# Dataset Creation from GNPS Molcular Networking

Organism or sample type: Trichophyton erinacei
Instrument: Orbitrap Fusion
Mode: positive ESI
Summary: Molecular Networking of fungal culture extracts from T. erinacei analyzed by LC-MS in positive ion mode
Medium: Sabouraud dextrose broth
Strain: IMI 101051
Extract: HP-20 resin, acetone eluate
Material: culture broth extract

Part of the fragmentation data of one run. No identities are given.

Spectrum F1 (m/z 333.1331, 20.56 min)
117.9881:6 150.0410:5 161.0091:16 162.0471:100 163.0420:4 277.1450:8 278.0871:3 290.1631:31 291.0031:4

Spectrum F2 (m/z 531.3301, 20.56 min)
205.1710:8 309.2290:13 331.0370:7 345.0681:11 347.2951:8 389.2160:8 390.4321:11 400.3090:7 415.1441:9 443.2921:12 447.1680:7 469.2540:12 486.1530:11 487.2970:17 512.2900:35 513.3171:100 514.2910:55 515.1591:14

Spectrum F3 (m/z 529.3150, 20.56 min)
249.1260:5 305.0690:4 330.4110:5 345.1990:8 401.0580:7 429.2050:7 431.1641:21 440.3420:5 467.1120:10 468.1190:11 485.2870:22 486.1770:9 502.3330:12 511.3161:100 512.5450:19 513.2600:9 514.3030:10 515.3461:9

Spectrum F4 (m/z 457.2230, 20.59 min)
198.2011:10 199.1601:2 254.0671:3 326.1080:2 328.1371:6 371.1571:7 372.0661:2 383.1141:13 384.0780:5 389.1851:28 390.1121:7 401.1581:30 402.1391:5 439.2080:100 440.1820:27

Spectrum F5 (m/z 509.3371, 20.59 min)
211.1791:11 265.2321:2 437.2950:3 440.2260:7 452.1981:7 455.3701:13 473.3540:43 474.1890:2 490.5911:7 491.3600:100 492.3441:3

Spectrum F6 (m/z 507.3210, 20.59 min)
196.0571:8 198.1931:21 254.0941:6 266.2521:8 308.1201:5 310.1931:17 371.2141:9 383.0261:11 438.1851:7 439.1801:100 440.1840:21 451.1691:61 452.1641:19 453.1731:6 471.2861:14 479.3040:6 489.3661:19 490.1340:5

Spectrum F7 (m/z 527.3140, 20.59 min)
455.3661:3 473.3321:12 490.3391:4 491.3771:61 492.2470:2 508.6561:9 509.3880:100 510.5280:2

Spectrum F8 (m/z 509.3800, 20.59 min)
211.2201:2 405.2180:2 437.3031:4 455.3291:16 472.3170:5 473.3551:44 490.3600:24 491.3500:100 492.4040:4

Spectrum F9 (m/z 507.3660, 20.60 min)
211.1891:7 281.2280:3 327.1381:3 365.1750:3 429.3560:3 435.4331:3 453.3521:12 471.2961:38 472.3721:5 488.5061:7 489.3151:100 490.2140:6 491.0621:2

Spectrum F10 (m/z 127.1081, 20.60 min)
70.0681:31 71.0411:23 82.0591:100 83.0691:7 85.1101:3 109.0730:4 109.9730:5

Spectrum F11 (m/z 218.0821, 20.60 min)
136.0871:9 144.0391:15 147.0881:14 159.1341:10 161.1020:8 162.0561:24 163.0870:7 164.0501:7 165.9450:6 172.1030:100 173.0991:17 175.0101:8 177.0811:15 189.1701:15 190.1321:61 191.0031:14 199.1880:11 200.1321:22

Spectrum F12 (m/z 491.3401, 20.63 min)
211.2491:6 419.3201:5 437.3781:16 455.3321:49 472.6841:5 473.3600:100 474.3651:3

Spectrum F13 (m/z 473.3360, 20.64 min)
211.1350:2 221.1721:3 285.2901:2 303.2230:3 333.2381:3 369.3220:3 387.2650:8 419.2991:6 420.2531:2 437.3151:29 438.3191:3 455.2941:100 456.3191:19

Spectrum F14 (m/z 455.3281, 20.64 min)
163.0421:5 199.1770:4 201.1570:11 209.1740:4 211.1640:6 223.0500:5 227.2901:4 249.1121:5 285.3381:11 297.2151:4 339.2661:6 351.2080:6 357.2750:5 369.3891:16 419.1641:10 420.1870:4 437.3481:100 438.3191:15

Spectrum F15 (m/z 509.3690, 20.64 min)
193.0890:2 211.1821:6 419.3381:2 437.3381:7 455.3351:25 473.3321:47 474.2130:3 491.3460:100 492.3521:5

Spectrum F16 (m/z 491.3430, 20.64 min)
349.2891:2 357.2480:2 387.3130:2 405.3071:4 419.3210:5 437.3061:14 455.2891:37 456.0981:2 473.3091:100 474.4211:4

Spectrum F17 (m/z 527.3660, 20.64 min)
455.2821:6 473.2450:20 491.3111:69 492.3040:3 509.3111:100 510.3711:6

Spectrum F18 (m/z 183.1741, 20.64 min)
70.0271:6 86.1060:2 126.0961:3 127.0521:17 138.1681:95 139.1091:6 155.1651:100 156.1091:8

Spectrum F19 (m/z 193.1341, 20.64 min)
69.9511:39 81.0530:8 82.9320:4 87.0220:6 98.1050:4 105.1311:30 107.1181:26 119.1290:6 137.0241:12 137.9760:5 150.0931:8 151.0291:11 152.0781:15 164.0810:11 165.0711:42 166.1151:35 175.1791:100 175.9561:8

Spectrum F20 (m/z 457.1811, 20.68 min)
198.1441:13 310.1731:4 326.1810:5 328.1431:11 371.1861:8 383.1391:12 384.0981:3 389.1201:31 390.0871:6 401.0791:32 402.0311:7 439.1920:100 440.1551:31 441.3591:2

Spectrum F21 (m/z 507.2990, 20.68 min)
198.2121:22 266.1981:8 310.1441:32 311.2000:11 322.1830:10 371.3621:10 383.1481:13 437.2151:9 438.1371:16 439.2101:100 440.1171:29 451.2201:72 452.0811:16 453.2531:25 470.3571:13 471.3621:39 488.2271:13 489.3271:92

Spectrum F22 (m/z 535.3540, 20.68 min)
183.2301:2 282.1130:2 468.3531:3 488.7721:2 499.4331:5 517.3871:100 518.4161:81 519.2231:10 531.2330:3

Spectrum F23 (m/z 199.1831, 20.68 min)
68.0270:4 86.0491:100 128.0621:2 136.0821:67 137.0521:8 143.0551:16 143.9351:4 153.1251:56 154.0981:27 155.0220:3 157.0491:3 171.1671:34 172.1030:5 181.1541:23 182.1681:3

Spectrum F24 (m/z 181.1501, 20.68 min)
68.0330:6 70.0171:12 86.1161:56 113.1031:13 124.0841:3 125.0710:3 136.1351:13 153.1231:100 154.1311:12 163.9441:2

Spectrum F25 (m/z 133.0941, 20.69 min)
73.0151:6 91.0141:28 92.1101:9 105.0891:100 106.0131:7 115.0351:28

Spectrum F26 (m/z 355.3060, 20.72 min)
145.1561:13 159.1111:14 185.2261:12 199.1571:27 209.1661:23 213.2051:35 215.2100:9 227.1841:48 241.2301:29 245.1621:36 247.1451:9 255.2130:16 259.1741:11 273.2090:23 295.2211:10 319.2851:72 337.2610:100 338.2110:10

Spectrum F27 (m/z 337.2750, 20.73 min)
209.1221:27 223.2351:2 227.1881:13 237.1881:2 319.2640:100 320.2400:6

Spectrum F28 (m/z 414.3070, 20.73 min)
133.1220:5 158.0271:4 175.1500:5 177.0651:6 201.0590:5 215.2540:6 229.1411:5 238.1361:7 252.1191:4 278.0620:4 321.2530:40 332.1780:5 339.2371:100 358.2240:4 378.2520:6 385.2271:7 395.2521:20 396.2961:14

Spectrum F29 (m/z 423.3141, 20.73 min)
159.1361:8 187.1530:10 201.2051:14 213.1621:10 215.1571:12 227.1460:15 241.2381:9 283.2180:18 297.1391:8 299.2101:8 321.2090:10 337.2940:24 363.2491:9 367.2420:15 381.1930:9 404.3421:14 405.2711:100 406.1851:25

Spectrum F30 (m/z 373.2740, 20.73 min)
319.2390:5 337.3011:12 355.2171:100 356.1690:17

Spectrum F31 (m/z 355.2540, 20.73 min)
145.1640:21 159.1071:18 185.0840:16 199.1491:27 213.1441:34 215.2641:18 225.1981:16 227.1471:53 241.2591:23 245.0821:32 247.1480:17 255.2141:20 259.1380:19 273.2331:17 295.3081:17 299.1381:17 319.2591:48 337.2440:100

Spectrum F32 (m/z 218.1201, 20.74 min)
136.1300:9 138.1421:7 144.1341:17 145.0450:8 147.1240:12 161.1391:9 162.0500:17 164.0141:9 165.8931:7 172.1181:100 173.0330:17 175.1101:7 176.9871:11 189.1221:11 190.0881:66 191.0811:14 199.1421:11 200.0760:22

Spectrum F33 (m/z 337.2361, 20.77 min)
171.0240:3 175.1830:5 209.1781:15 210.1041:3 211.1860:2 212.9681:4 223.1601:4 227.1930:15 237.2341:7 239.1630:4 265.1820:4 277.2331:8 281.2501:4 293.2231:4 295.2060:6 309.2610:6 319.2500:100 320.1701:15

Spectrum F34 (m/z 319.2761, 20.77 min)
181.2271:4 194.1111:5 197.1021:4 209.2531:100 210.0810:12 211.1091:7 223.1401:17 227.1481:6 235.1680:7 237.1990:15 249.1630:9 250.1611:7 263.2811:15 264.1290:6 277.1721:10 290.0271:6 291.1731:5 304.1501:5

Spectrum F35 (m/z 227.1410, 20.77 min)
95.1180:14 119.0860:19 130.9640:21 145.0871:36 147.0150:13 157.0661:55 158.0661:13 159.0560:17 169.1911:16 171.0890:51 183.1210:41 184.0030:14 185.1450:80 186.1540:19 199.1760:73 200.2020:18 209.1241:100 210.0621:15

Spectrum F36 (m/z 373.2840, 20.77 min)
319.2301:4 337.2791:12 355.2291:100 356.2511:12

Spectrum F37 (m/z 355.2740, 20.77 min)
145.1411:19 147.0851:15 159.0670:16 185.0621:19 199.1670:32 209.0750:20 213.2461:43 227.2001:68 241.1831:39 245.1321:43 255.1281:21 259.1551:17 273.2211:33 295.2601:21 319.2501:77 320.3141:16 337.2391:100 338.1960:18

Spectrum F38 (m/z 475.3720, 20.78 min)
211.1501:4 262.9501:4 267.0521:2 287.2041:5 359.1131:3 371.2100:4 388.3721:4 389.2240:2 403.3771:3 421.3210:15 438.4101:5 439.3891:50 440.3281:7 455.5471:3 456.3281:21 457.3121:100 458.3141:19

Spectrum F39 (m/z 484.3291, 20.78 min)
158.9100:3 187.1570:3 198.0431:2 253.2260:7 255.2431:2 272.1460:5 281.2450:13 281.9430:2 326.2570:19 353.3791:3 354.2660:38 368.2271:9 398.2371:10 399.2171:20 413.2141:35 439.3951:3 467.2720:100 468.2721:12

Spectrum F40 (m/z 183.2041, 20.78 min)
70.0531:7 127.1101:12 138.1531:100 139.1590:7 155.1391:99 156.1701:11

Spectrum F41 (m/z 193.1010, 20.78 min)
87.0440:5 98.1250:5 105.1030:39 106.1201:6 107.1091:18 118.9941:6 133.0321:15 135.0620:4 138.1441:6 147.0781:5 150.0740:5 151.0900:8 151.9480:7 164.1631:20 165.0611:44 166.0621:19 174.0891:6 175.1311:100

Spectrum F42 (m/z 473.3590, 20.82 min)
163.1120:7 172.9241:2 193.2200:4 211.1061:6 247.2520:5 273.2681:2 285.2401:3 303.3170:4 339.2391:2 357.3671:5 369.2671:4 387.2870:20 388.3181:7 419.3000:10 437.3160:23 438.2961:8 455.3361:100 456.3040:31

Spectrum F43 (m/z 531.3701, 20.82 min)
165.0710:6 165.9840:4 208.9190:4 221.1900:4 302.1781:5 359.1651:8 360.2580:5 361.0970:5 415.1030:4 425.1730:5 426.2800:9 438.1620:5 443.2170:4 459.3900:6 512.2921:8 513.3431:100 514.3030:29 522.1780:8

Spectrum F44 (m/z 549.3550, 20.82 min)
249.1440:4 277.8090:6 301.0191:5 302.2440:3 319.1440:5 359.2681:21 363.1760:5 405.1250:6 462.1630:4 513.4630:8 514.3910:3 530.0480:7 531.3630:100 532.4561:31 533.4590:3

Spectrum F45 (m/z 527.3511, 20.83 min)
455.3470:5 473.3620:25 491.3741:100 492.5500:2 508.7321:3 509.3620:57

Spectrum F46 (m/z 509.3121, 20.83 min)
211.1041:4 419.3860:3 437.3331:5 455.3440:15 473.2901:41 491.3451:100 492.3251:7

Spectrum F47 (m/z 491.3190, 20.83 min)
211.1930:6 229.0161:3 247.1261:2 349.3840:2 355.0691:4 357.2361:2 375.1650:3 385.3860:2 405.2381:6 419.2941:9 422.0381:3 423.1620:5 424.0391:4 437.3401:14 455.3560:41 472.3260:4 473.3061:100 474.2910:10

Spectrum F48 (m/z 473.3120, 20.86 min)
163.0320:6 201.2580:5 211.0741:5 221.2111:3 303.2320:3 317.1601:4 351.2090:3 369.2421:6 375.2161:4 387.2581:21 388.1720:5 419.3281:5 437.3571:31 438.2681:10 443.2790:4 454.5401:6 455.3611:100 456.2521:23

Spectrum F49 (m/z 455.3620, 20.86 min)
136.1770:5 193.1700:5 201.1950:23 211.0791:8 221.2520:8 231.1240:8 249.2020:10 283.8090:7 285.2740:9 327.1560:6 369.2361:39 370.6570:9 371.8110:7 383.1021:6 385.4710:6 419.3100:27 437.3800:100 438.3240:34

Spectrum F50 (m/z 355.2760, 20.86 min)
145.1210:14 159.1431:16 185.1930:13 187.1391:13 199.1321:23 209.2271:21 213.1671:36 227.1371:53 241.2081:19 245.2001:29 255.1901:17 273.1421:31 295.1991:11 309.1671:13 319.2541:63 327.1521:14 337.2021:100 338.1081:21

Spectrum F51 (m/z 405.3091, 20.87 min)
195.1610:29 199.1210:18 211.1160:18 237.1371:34 251.1310:22 279.2451:28 281.2001:50 295.2050:19 307.2031:23 321.2811:41 335.3210:22 349.3101:42 362.3111:26 363.2050:31 377.2371:24 386.2320:19 387.2480:100 388.1671:29

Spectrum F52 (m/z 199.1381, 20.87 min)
68.0500:4 80.0280:3 86.0691:100 128.0621:3 136.1521:66 137.0591:5 143.1210:15 153.0801:46 154.0991:22 171.1270:28 172.0781:2 180.1551:2 181.0991:21

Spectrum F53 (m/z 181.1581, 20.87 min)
67.9741:5 70.0571:8 113.0721:14 124.0240:2 125.0701:3 136.0261:9 153.1641:100 154.0640:6 165.1411:3

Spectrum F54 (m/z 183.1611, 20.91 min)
69.9991:7 127.1211:11 139.1260:7 155.1761:100 156.2041:6

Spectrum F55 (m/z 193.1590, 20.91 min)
69.9761:30 81.0191:5 86.9940:6 105.0950:43 107.0671:26 119.0161:12 121.1151:5 133.1371:14 137.1571:6 138.0381:8 150.9601:9 152.0021:13 164.1901:6 165.0920:23 166.1091:22 175.1221:100 175.8941:11 179.0191:6

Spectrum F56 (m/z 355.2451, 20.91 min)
145.1081:11 187.1700:10 199.2231:20 209.1231:21 213.1411:27 215.2201:13 223.1260:10 227.2151:49 241.2281:26 245.0950:36 247.1431:13 255.1241:13 273.1540:19 319.1991:53 320.1601:15 327.2160:20 337.2361:100 338.0670:20

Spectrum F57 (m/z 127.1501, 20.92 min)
70.0621:15 71.0421:7 82.0731:44 82.9940:2 86.0431:2 98.0981:6 99.1081:100 100.1280:5

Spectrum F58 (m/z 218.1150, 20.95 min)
138.0891:7 144.1621:15 147.1161:9 159.1391:13 161.1271:12 162.1071:18 164.0771:10 166.1031:10 172.0900:100 173.0940:18 175.1740:11 177.0251:8 189.1331:7 190.1021:62 191.1381:18 199.1331:8 200.0831:28 201.0671:7

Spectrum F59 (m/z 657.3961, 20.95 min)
233.1500:100 251.2841:14 289.2150:19 291.1041:71 349.2331:52 407.2191:34 425.3061:13 465.3050:18 541.3230:16 559.1880:15 574.1900:17 597.6560:18 599.2791:20 601.2310:14 613.1410:14 630.0150:16 638.8580:17 640.0630:19

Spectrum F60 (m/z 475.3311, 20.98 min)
183.1540:4 211.2441:3 269.1301:4 287.2131:5 335.2650:3 349.4271:2 353.2851:2 365.1960:4 371.3040:3 421.3631:11 422.3941:2 439.3091:34 440.2790:7 457.3281:100 458.3260:10

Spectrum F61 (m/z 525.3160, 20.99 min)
324.0060:2 327.2310:7 365.1901:2 375.1631:3 453.2251:8 461.1800:3 469.0871:3 471.3771:32 472.5001:2 489.3401:78 490.1920:4 506.1920:5 507.3531:100 508.3920:8

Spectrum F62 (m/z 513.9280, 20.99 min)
175.0841:23 177.2301:5 221.2081:5 233.0981:11 264.1340:6 291.1100:10 330.2151:8 353.2470:9 371.0710:10 411.1550:11 412.1850:5 427.1601:8 455.8201:22 484.8711:18 486.0770:8 500.2021:5 503.0211:11 505.3000:100

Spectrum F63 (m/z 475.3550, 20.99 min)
287.2521:6 335.2421:2 353.3151:4 371.2991:4 389.2531:4 421.3300:11 422.2350:2 439.3290:39 440.3141:9 457.3501:100 458.3190:24

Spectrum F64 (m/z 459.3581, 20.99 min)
154.9730:4 189.1340:5 211.1310:4 233.0641:4 271.1501:4 275.2531:6 287.1000:5 288.3061:5 337.2591:4 355.2881:12 372.3000:7 373.2971:17 405.2371:5 422.3101:7 423.3860:47 440.4201:40 441.3810:100 442.2531:7

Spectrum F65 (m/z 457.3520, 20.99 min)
149.0410:3 165.1860:3 189.1111:3 195.2131:3 211.1550:3 247.1651:3 249.2811:3 269.1980:4 273.2541:4 287.1390:6 353.2671:11 371.2851:28 372.2621:11 403.3480:3 421.3441:30 422.2361:8 439.4301:100 440.3270:42

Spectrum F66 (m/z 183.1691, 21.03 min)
70.0151:9 127.1431:12 138.1251:100 139.0860:7 155.1330:94 156.1131:10

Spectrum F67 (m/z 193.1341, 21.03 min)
69.9651:37 105.0241:25 107.0791:16 119.0921:6 133.0180:9 135.1721:6 138.1201:8 147.1120:4 148.1060:7 149.0480:7 151.0901:6 152.0490:9 163.0801:4 164.1201:9 165.0901:23 166.0920:20 175.1561:100 175.9420:6

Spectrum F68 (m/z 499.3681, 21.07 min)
162.1480:5 194.1021:7 209.2680:5 264.1810:4 275.1050:6 327.3051:39 328.2251:7 329.3830:4 331.3430:8 345.2511:89 346.2080:15 399.1170:7 415.0961:4 480.2440:18 481.3351:100 482.3310:25 483.0590:5

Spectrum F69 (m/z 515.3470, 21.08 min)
190.9860:2 195.0351:7 195.9490:3 209.2401:19 232.9740:3 277.1870:3 278.1800:6 294.1880:3 340.2640:3 427.2381:5 430.2361:5 440.3250:2 479.3780:4 485.1660:8 486.7460:2 497.3461:100 498.3591:22 499.3101:5

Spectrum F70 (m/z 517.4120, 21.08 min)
167.0710:5 195.2141:23 227.0270:11 251.0520:7 264.2681:12 275.0130:9 276.8540:8 289.1980:6 303.0300:6 367.1860:13 373.0431:17 415.3761:8 428.2610:30 442.1011:12 498.3921:100 499.3420:53

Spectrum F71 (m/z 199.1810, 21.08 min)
67.9851:8 86.0781:100 136.1391:63 137.0940:3 143.0641:18 153.1231:40 154.1300:19 155.0540:3 171.1731:26 172.1281:6 181.1021:23 182.1181:2

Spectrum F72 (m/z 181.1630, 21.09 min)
68.0460:4 70.0311:13 113.0641:12 136.0810:14 153.1500:100 154.1711:9 164.0900:3

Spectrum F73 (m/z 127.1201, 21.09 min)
70.0171:19 70.9730:6 82.0421:43 86.1190:2 98.0861:7 99.1301:100 100.0400:4 109.1070:2

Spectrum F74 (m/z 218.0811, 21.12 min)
136.1080:10 144.0491:19 147.0430:10 159.0381:7 161.0661:10 162.0521:19 164.0991:7 166.0190:9 172.0491:100 172.9771:16 175.1131:9 176.1581:7 177.0500:8 189.0461:14 190.0400:56 199.0571:10 200.1581:23 201.0740:7
